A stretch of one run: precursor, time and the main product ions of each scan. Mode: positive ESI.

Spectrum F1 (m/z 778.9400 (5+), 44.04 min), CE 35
815.528 [100]
927.123 [68]
793.708 [24]
1057.986 [23]
955.907 [21]
768.501 [19]
766.715 [17]
900.689 [16]
1086.838 [14]
1989.834 [13]
811.174 [13]
1958.779 [12]
762.815 [11]
958.311 [10]
1025.997 [10]
1948.482 [10]
738.429 [10]
922.567 [10]
951.915 [9]
905.295 [8]
958.934 [8]
1979.691 [8]
1978.285 [8]
995.899 [8]
1912.537 [7]
949.114 [6]
939.843 [6]
761.380 [6]
759.437 [6]
616.156 [6]
1986.396 [5]
896.376 [5]
1927.354 [5]
758.204 [5]
755.229 [5]
1131.781 [5]

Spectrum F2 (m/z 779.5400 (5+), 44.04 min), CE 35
815.805 [100]
927.271 [85]
766.667 [30]
793.885 [30]
958.851 [26]
951.644 [17]
1057.796 [17]
905.541 [16]
768.770 [15]
956.036 [14]
1058.590 [13]
901.136 [13]
922.821 [13]
928.163 [11]
763.020 [11]
811.148 [10]
1087.639 [10]
923.588 [10]
1958.711 [10]
1086.785 [9]
815.123 [8]
947.045 [8]
759.468 [8]
976.722 [8]
756.848 [8]
1917.985 [7]
942.225 [7]
767.664 [7]
952.326 [7]
769.500 [6]
760.587 [6]
1025.689 [6]
738.576 [6]
761.310 [6]
794.495 [6]
962.866 [6]

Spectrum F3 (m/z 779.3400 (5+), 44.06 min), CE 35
815.693 [100]
926.967 [54]
927.641 [29]
793.968 [28]
922.877 [27]
1058.009 [24]
766.546 [21]
768.653 [20]
1979.997 [20]
951.694 [16]
958.628 [11]
905.444 [9]
810.987 [9]
1086.964 [9]
1990.129 [8]
767.320 [8]
1058.746 [7]
1025.672 [7]
763.943 [7]
955.755 [7]
735.336 [7]
828.617 [7]
956.372 [6]
966.839 [6]
944.508 [6]
761.055 [5]
947.509 [5]
900.780 [5]
616.121 [5]
759.509 [5]
753.130 [5]
948.592 [5]
762.034 [5]
901.755 [5]
1132.298 [5]
598.057 [4]

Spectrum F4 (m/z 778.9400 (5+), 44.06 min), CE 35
815.567 [100]
927.130 [88]
793.908 [33]
1057.813 [30]
811.183 [29]
951.590 [25]
1940.496 [23]
1087.026 [20]
766.660 [18]
923.073 [18]
762.906 [15]
905.317 [14]
1977.963 [14]
768.289 [13]
958.338 [13]
1955.546 [12]
1990.809 [12]
947.209 [12]
1939.684 [12]
759.782 [11]
901.907 [11]
956.002 [11]
900.820 [11]
1058.545 [9]
936.429 [9]
953.963 [9]
1978.921 [9]
757.543 [8]
911.022 [7]
761.735 [6]
754.719 [6]
767.508 [6]
943.836 [6]
849.245 [6]
929.818 [6]
922.368 [6]

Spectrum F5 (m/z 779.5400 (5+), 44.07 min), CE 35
815.882 [100]
927.686 [61]
926.923 [58]
793.991 [40]
922.751 [29]
815.226 [26]
1999.862 [24]
1058.122 [22]
951.774 [22]
761.278 [19]
1087.107 [19]
958.778 [18]
956.064 [18]
811.150 [18]
766.810 [17]
768.412 [16]
905.346 [15]
936.803 [13]
757.877 [12]
1930.129 [12]
923.604 [11]
1973.662 [9]
944.844 [9]
1963.852 [9]
765.794 [9]
929.723 [9]
762.614 [8]
765.060 [8]
1026.361 [7]
1974.857 [7]
763.359 [7]
756.898 [7]
901.016 [7]
1058.992 [7]
947.860 [7]
1025.567 [6]

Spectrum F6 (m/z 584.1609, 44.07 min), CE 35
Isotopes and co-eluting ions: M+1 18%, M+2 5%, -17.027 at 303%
566.469 [100]
565.076 [15]
530.292 [15]
548.292 [13]
452.256 [13]
503.227 [10]
534.061 [9]
567.359 [7]
461.350 [7]
555.571 [7]
539.893 [7]
526.582 [6]
549.314 [6]
570.336 [6]
437.174 [5]
482.245 [5]
318.373 [5]
432.985 [5]
571.947 [4]
539.146 [4]
271.264 [4]
245.155 [4]
371.022 [4]
306.864 [4]
510.317 [4]
403.055 [3]
537.261 [3]
479.054 [3]
351.071 [3]
524.936 [3]
541.184 [3]
455.306 [3]
541.822 [3]
177.105 [3]
543.496 [3]
359.897 [3]

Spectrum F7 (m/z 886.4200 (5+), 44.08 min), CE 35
1023.942 [100]
1002.186 [86]
1973.381 [84]
973.944 [44]
859.709 [30]
1961.596 [30]
1074.506 [23]
856.234 [17]
1045.497 [16]
1036.696 [15]
1019.475 [13]
995.014 [13]
1041.409 [12]
819.363 [12]
871.748 [12]
1939.464 [11]
997.776 [9]
1070.050 [9]
1297.924 [9]
1957.474 [8]
1993.628 [8]
1012.730 [7]
837.809 [7]
1003.872 [6]
1928.827 [6]
855.244 [6]
1896.117 [6]
968.082 [6]
1954.307 [6]
1942.653 [6]
915.292 [6]
865.205 [5]
1046.269 [5]
854.233 [5]
944.997 [5]
853.213 [5]

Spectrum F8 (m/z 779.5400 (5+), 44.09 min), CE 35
815.649 [100]
927.142 [71]
927.780 [44]
1973.003 [39]
1974.625 [29]
811.240 [24]
768.965 [24]
816.427 [22]
1057.700 [21]
766.550 [21]
1087.220 [20]
944.631 [19]
1895.592 [19]
793.893 [17]
923.686 [16]
922.813 [15]
1025.861 [15]
958.732 [14]
940.861 [13]
956.196 [13]
757.793 [13]
768.210 [12]
1058.399 [11]
763.213 [11]
901.963 [11]
936.506 [11]
905.518 [10]
900.791 [10]
765.610 [9]
933.521 [9]
761.310 [9]
789.353 [9]
951.604 [9]
756.430 [8]
758.803 [8]
794.659 [8]

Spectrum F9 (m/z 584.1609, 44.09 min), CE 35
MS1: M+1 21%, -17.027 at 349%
566.697 [100]
565.919 [80]
571.927 [50]
518.502 [28]
548.665 [20]
531.643 [18]
368.829 [18]
452.441 [17]
354.966 [16]
460.013 [15]
387.366 [15]
180.954 [14]
464.258 [13]
564.906 [13]
251.179 [10]
482.091 [10]
372.294 [10]
575.189 [9]
271.242 [9]
526.799 [8]
517.652 [8]
184.222 [7]
567.459 [7]
570.546 [7]
425.776 [7]
461.802 [7]
445.198 [7]
419.186 [6]
415.092 [6]
422.401 [6]
453.192 [6]
437.969 [5]
398.181 [5]
492.950 [5]
523.142 [5]
540.378 [5]

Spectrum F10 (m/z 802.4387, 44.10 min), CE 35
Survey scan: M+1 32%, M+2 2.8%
447.226 [100]
653.348 [92]
635.399 [40]
576.344 [19]
784.378 [17]
522.203 [10]
408.979 [8]
788.915 [7]
540.282 [7]
298.164 [5]
625.400 [5]
280.217 [4]
617.287 [4]
766.479 [4]
504.194 [4]
781.651 [3]
558.235 [3]
748.447 [3]
763.958 [3]
607.321 [3]
790.916 [2]
782.384 [2]
774.876 [2]
360.239 [2]
381.416 [2]
608.312 [2]
356.435 [2]
775.950 [2]
316.203 [2]
780.387 [2]
538.306 [2]
753.578 [2]
506.311 [2]
411.415 [2]
577.060 [2]
777.900 [1]

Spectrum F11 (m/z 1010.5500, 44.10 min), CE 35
763.803 [100]
966.866 [46]
884.876 [43]
969.753 [25]
767.472 [20]
558.093 [19]
696.477 [19]
785.428 [17]
714.275 [15]
944.604 [13]

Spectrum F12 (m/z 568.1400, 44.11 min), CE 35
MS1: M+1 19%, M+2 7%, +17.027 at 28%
435.099 [100]
434.308 [37]
436.126 [28]
550.369 [14]
433.116 [12]
404.240 [8]
549.581 [8]
271.234 [8]
405.198 [7]
273.211 [7]
523.226 [5]
272.245 [5]
524.216 [4]
551.190 [4]
369.171 [3]
406.134 [3]
531.918 [3]
452.176 [2]
195.184 [2]
313.283 [2]
453.340 [2]
368.014 [2]
522.421 [2]
363.234 [2]
481.404 [1]
351.203 [1]
263.161 [1]
513.101 [1]
520.112 [1]
497.044 [1]
539.193 [1]
499.308 [1]
376.278 [1]
524.828 [1]
374.297 [1]
558.730 [1]

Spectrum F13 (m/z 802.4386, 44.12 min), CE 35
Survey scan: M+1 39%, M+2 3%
447.283 [100]
653.416 [94]
635.328 [34]
576.311 [15]
784.318 [13]
409.082 [10]
522.288 [10]
625.407 [7]
558.228 [7]
789.217 [6]
540.230 [6]
298.143 [5]
617.222 [4]
411.216 [4]
741.495 [3]
280.092 [3]
766.348 [3]
789.987 [3]
381.023 [3]
504.255 [3]
760.780 [2]
785.728 [2]
263.028 [2]
781.389 [2]
429.251 [2]
350.241 [2]
391.262 [2]
775.926 [2]
772.405 [2]
765.444 [2]
746.245 [2]
524.398 [2]
751.282 [2]
469.277 [2]
793.753 [1]
340.300 [1]

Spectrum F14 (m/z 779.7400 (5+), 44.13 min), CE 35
815.545 [100]
927.447 [74]
1962.239 [47]
816.184 [45]
926.831 [31]
793.756 [31]
951.537 [25]
768.641 [23]
1057.913 [21]
936.543 [21]
923.198 [21]
1990.741 [20]
955.860 [19]
959.141 [18]
763.031 [16]
905.391 [16]
811.135 [16]
900.987 [15]
940.750 [15]
766.486 [14]
945.051 [14]
922.442 [13]
952.246 [13]
764.943 [12]
958.281 [12]
1086.847 [12]
944.153 [11]
761.023 [11]
928.304 [10]
956.694 [9]
933.507 [9]
738.712 [9]
947.303 [9]
764.031 [9]
1058.890 [9]
794.582 [8]

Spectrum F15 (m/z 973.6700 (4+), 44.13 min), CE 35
1057.971 [100]
1086.945 [94]
1207.117 [81]
922.903 [77]
957.784 [75]
927.090 [71]
1200.636 [54]
1206.307 [37]
1144.755 [29]
960.449 [28]
949.212 [26]
1236.220 [24]
1058.591 [23]
933.735 [22]
953.115 [22]
962.168 [22]
1980.934 [18]
951.757 [18]
1235.530 [17]
1036.735 [17]
1081.885 [16]
950.470 [15]
1999.154 [15]
964.184 [14]
958.922 [14]
1991.918 [14]
943.190 [14]
953.784 [14]
1910.937 [14]
948.526 [13]
1277.411 [12]
884.161 [12]
918.347 [12]
1080.948 [12]
1215.710 [11]
1065.427 [11]

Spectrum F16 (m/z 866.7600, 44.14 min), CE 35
763.585 [100]
839.681 [49]
767.459 [37]
806.284 [36]
764.656 [28]
756.510 [27]
803.907 [26]
548.904 [25]
738.090 [24]

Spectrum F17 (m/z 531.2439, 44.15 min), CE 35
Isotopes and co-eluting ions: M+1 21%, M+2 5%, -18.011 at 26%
513.000 [100]
369.189 [36]
495.183 [24]
180.967 [16]
477.279 [15]
351.191 [14]
383.945 [12]
176.972 [12]
328.770 [10]
387.179 [10]
500.508 [9]
513.970 [8]
224.910 [8]
309.305 [7]
205.018 [7]
368.223 [7]
198.252 [6]
501.126 [6]
304.103 [6]
323.396 [5]
206.962 [5]
516.154 [5]
325.043 [5]
402.183 [5]
262.114 [4]
333.368 [4]
381.446 [4]
318.169 [4]
515.156 [4]
331.355 [4]
327.145 [4]
229.054 [4]
357.038 [3]
356.200 [3]
496.151 [3]
503.121 [3]

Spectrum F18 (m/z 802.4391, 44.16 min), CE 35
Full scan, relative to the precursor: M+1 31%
653.341 [100]
447.312 [93]
635.331 [32]
784.259 [19]
576.239 [14]
789.203 [10]
409.085 [8]
521.873 [6]
625.310 [5]
540.378 [5]
772.562 [4]
617.334 [4]
732.927 [4]
298.153 [4]
754.924 [3]
558.244 [3]
280.097 [3]
761.521 [3]
792.740 [3]
522.528 [3]
785.438 [2]
607.406 [2]
770.676 [2]
381.085 [2]
766.284 [2]
778.594 [2]
391.002 [2]
503.929 [2]
756.567 [2]
776.390 [2]
689.331 [2]
780.449 [2]
736.398 [2]
773.190 [2]
524.307 [2]
263.173 [1]

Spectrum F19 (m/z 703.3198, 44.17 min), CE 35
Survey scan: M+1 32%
613.332 [100]
631.341 [90]
685.254 [90]
499.199 [84]
481.161 [28]
686.345 [20]
585.342 [16]
595.244 [13]
456.297 [12]
438.203 [11]
567.330 [10]
444.408 [10]
471.349 [10]
667.333 [9]
640.121 [9]
482.208 [7]
341.243 [7]
427.186 [6]
464.346 [6]
462.116 [6]
415.155 [6]
409.061 [5]
657.355 [5]
446.108 [5]
658.395 [5]
454.310 [4]
668.323 [4]
500.159 [4]
269.092 [3]
398.228 [3]
453.351 [3]
641.277 [3]
306.039 [3]
603.576 [3]
639.207 [3]
547.436 [3]

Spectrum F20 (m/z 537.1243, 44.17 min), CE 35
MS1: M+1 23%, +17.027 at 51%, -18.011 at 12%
527.693 [100]
518.806 [79]
361.241 [45]
501.264 [37]
454.314 [30]
176.955 [30]
516.019 [24]
515.034 [19]
490.531 [18]
478.792 [17]
343.071 [17]
495.089 [14]
479.508 [13]
407.130 [12]
165.119 [11]
468.123 [10]
324.194 [9]
519.525 [9]
477.082 [9]
516.812 [8]
315.256 [7]
432.336 [6]
425.069 [6]
373.313 [5]
314.006 [4]
396.074 [3]

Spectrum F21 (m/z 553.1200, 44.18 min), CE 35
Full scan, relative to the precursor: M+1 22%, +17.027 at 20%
535.050 [100]
491.122 [56]
423.305 [43]
491.785 [30]
472.046 [27]
544.355 [19]
463.205 [19]
472.912 [19]
367.060 [17]
450.334 [17]
420.812 [16]
285.178 [14]
497.389 [12]
386.923 [11]
388.385 [11]
385.296 [11]
380.300 [10]
326.887 [10]
457.092 [9]
532.326 [9]
428.241 [9]
507.555 [8]
451.494 [8]
517.318 [8]
405.919 [8]
299.233 [8]
354.023 [7]
493.329 [6]
481.100 [6]
329.104 [6]
407.192 [6]
431.102 [5]
269.056 [5]
366.070 [5]
338.078 [5]
536.102 [4]

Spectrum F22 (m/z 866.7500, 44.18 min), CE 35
763.703 [100]
806.274 [46]
737.545 [37]
549.049 [32]
605.471 [31]
839.755 [27]
557.989 [26]
764.576 [25]
485.469 [21]
767.696 [20]
806.973 [16]
671.205 [15]

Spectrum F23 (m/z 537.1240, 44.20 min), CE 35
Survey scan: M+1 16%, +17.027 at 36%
519.074 [100]
518.200 [49]
527.570 [34]
516.717 [22]
403.363 [16]
177.027 [14]
361.342 [14]
408.466 [11]
481.204 [11]
500.983 [10]
395.091 [9]
356.036 [8]
492.319 [7]
339.299 [7]
407.296 [7]
479.360 [6]
343.286 [6]
291.205 [6]
504.221 [5]
491.416 [5]
501.767 [5]
404.433 [4]
519.784 [3]
482.862 [3]
475.385 [3]
341.098 [2]
292.056 [2]
446.965 [2]
406.044 [2]
378.460 [2]

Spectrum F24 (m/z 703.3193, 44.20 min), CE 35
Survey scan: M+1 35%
613.423 [100]
685.275 [89]
499.216 [79]
631.312 [76]
481.194 [31]
595.384 [23]
686.321 [19]
585.327 [14]
456.351 [13]
341.227 [10]
438.322 [7]
668.367 [6]
667.237 [6]
657.264 [6]
409.147 [6]
500.206 [5]
482.262 [5]
471.257 [5]
567.214 [5]
398.404 [5]
306.186 [5]
427.309 [4]
640.485 [4]
557.318 [4]
658.350 [4]
660.071 [4]
444.261 [4]
462.294 [4]
529.447 [3]
464.215 [3]
547.268 [3]
429.327 [2]
639.841 [2]
415.379 [2]
622.215 [2]
487.438 [2]

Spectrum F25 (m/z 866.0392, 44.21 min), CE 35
763.610 [100]
548.969 [42]
839.682 [28]
806.496 [27]
485.586 [22]
557.906 [22]
605.376 [18]
764.625 [16]
787.482 [16]
737.909 [16]
768.561 [15]
830.544 [14]

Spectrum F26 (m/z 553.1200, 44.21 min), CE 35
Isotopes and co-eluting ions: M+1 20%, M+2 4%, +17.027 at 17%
535.516 [100]
491.310 [44]
367.212 [40]
357.197 [33]
534.647 [32]
516.027 [32]
347.036 [28]
329.366 [25]
506.465 [21]
372.396 [20]
454.890 [19]
404.411 [19]
493.426 [18]
509.208 [18]
263.065 [18]
421.140 [18]
354.054 [15]
423.317 [14]
463.022 [13]
481.854 [13]
360.321 [12]
544.505 [11]
385.132 [10]
181.021 [10]
457.223 [10]
290.160 [9]
521.218 [9]
405.945 [9]
335.337 [9]
343.156 [8]
390.075 [8]
181.896 [8]
341.403 [7]
347.822 [7]
536.240 [7]
373.177 [7]

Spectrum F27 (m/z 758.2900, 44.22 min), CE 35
737.403 [100]
714.380 [28]
605.471 [25]
734.791 [25]
733.854 [18]
596.478 [18]
748.026 [15]

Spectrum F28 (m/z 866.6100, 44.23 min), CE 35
763.719 [100]
806.316 [57]
605.187 [32]
485.650 [30]

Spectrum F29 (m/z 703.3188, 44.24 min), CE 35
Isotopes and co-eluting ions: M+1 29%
631.363 [100]
613.297 [89]
685.183 [71]
499.320 [65]
481.086 [42]
686.270 [36]
667.659 [23]
688.708 [17]
640.392 [13]
595.106 [11]
341.133 [11]
665.682 [11]
585.303 [10]
398.005 [10]
668.540 [10]
313.348 [10]
588.623 [9]
456.316 [9]
658.476 [9]
657.455 [9]
415.089 [7]
462.280 [7]
482.379 [7]
409.032 [7]
444.438 [7]
471.272 [7]
547.474 [6]
310.192 [6]
623.446 [6]
427.131 [6]
202.212 [5]
429.131 [4]
671.338 [4]
622.357 [4]
446.136 [3]
608.501 [3]

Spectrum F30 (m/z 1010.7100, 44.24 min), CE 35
763.624 [100]
557.722 [56]
970.282 [52]
754.490 [48]
991.634 [43]
989.824 [39]

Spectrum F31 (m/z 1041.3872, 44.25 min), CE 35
1005.494 [100]
1002.531 [23]
900.570 [20]
898.987 [19]
829.544 [13]
1006.510 [12]

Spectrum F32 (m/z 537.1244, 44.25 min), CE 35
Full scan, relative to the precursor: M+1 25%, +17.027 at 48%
518.991 [100]
501.043 [86]
345.277 [57]
177.064 [53]
506.231 [51]
342.992 [49]
411.309 [46]
407.137 [38]
517.006 [37]
482.187 [28]
354.239 [28]
401.655 [28]
405.356 [26]
433.208 [26]
519.995 [26]
487.157 [25]
399.892 [23]
491.324 [22]
461.310 [21]
308.055 [20]
377.982 [19]
219.217 [19]
404.682 [17]
499.188 [17]
483.449 [15]
408.126 [15]
425.117 [9]

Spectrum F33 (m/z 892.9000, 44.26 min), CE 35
862.159 [100]
859.729 [27]
863.480 [15]
836.695 [13]
867.482 [10]
870.781 [9]
853.570 [8]

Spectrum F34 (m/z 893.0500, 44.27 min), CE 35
862.124 [100]
863.204 [17]
859.635 [10]
864.244 [8]
811.488 [7]
829.318 [7]
880.636 [6]
854.699 [6]
870.324 [5]
882.476 [5]

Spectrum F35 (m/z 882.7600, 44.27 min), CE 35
851.963 [100]
859.109 [23]
849.437 [17]
805.064 [16]
818.259 [16]
829.303 [15]
819.114 [14]
863.930 [13]
847.032 [13]

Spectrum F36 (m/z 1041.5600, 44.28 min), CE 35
1005.632 [100]
1002.462 [64]
1021.282 [38]
1001.229 [20]
864.032 [19]
811.318 [18]
958.777 [18]

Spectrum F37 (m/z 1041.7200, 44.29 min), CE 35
1005.527 [100]
1002.625 [21]
1003.877 [17]
829.330 [14]
1021.469 [14]
882.568 [14]
811.500 [13]
900.583 [12]

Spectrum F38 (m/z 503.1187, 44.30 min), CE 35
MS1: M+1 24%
255.060 [100]
443.328 [3]
485.279 [2]

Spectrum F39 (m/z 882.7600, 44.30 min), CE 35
851.909 [100]
849.459 [43]
852.887 [21]
829.379 [18]
870.116 [15]
832.890 [14]
860.114 [12]
811.544 [11]
858.058 [10]
863.616 [10]
842.563 [10]
855.568 [9]

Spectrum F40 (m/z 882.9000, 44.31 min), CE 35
852.014 [100]
849.343 [22]
858.450 [15]
863.470 [15]
839.549 [13]
854.260 [12]
867.349 [12]
811.417 [12]
855.215 [12]
485.466 [11]
870.134 [10]
830.260 [9]
821.031 [9]

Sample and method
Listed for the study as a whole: food metagenome, blank sample
Mass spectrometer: LTQ-FT (Thermo Fisher Scientific)
Sample: organism: food metagenome; food: Tofu
Project: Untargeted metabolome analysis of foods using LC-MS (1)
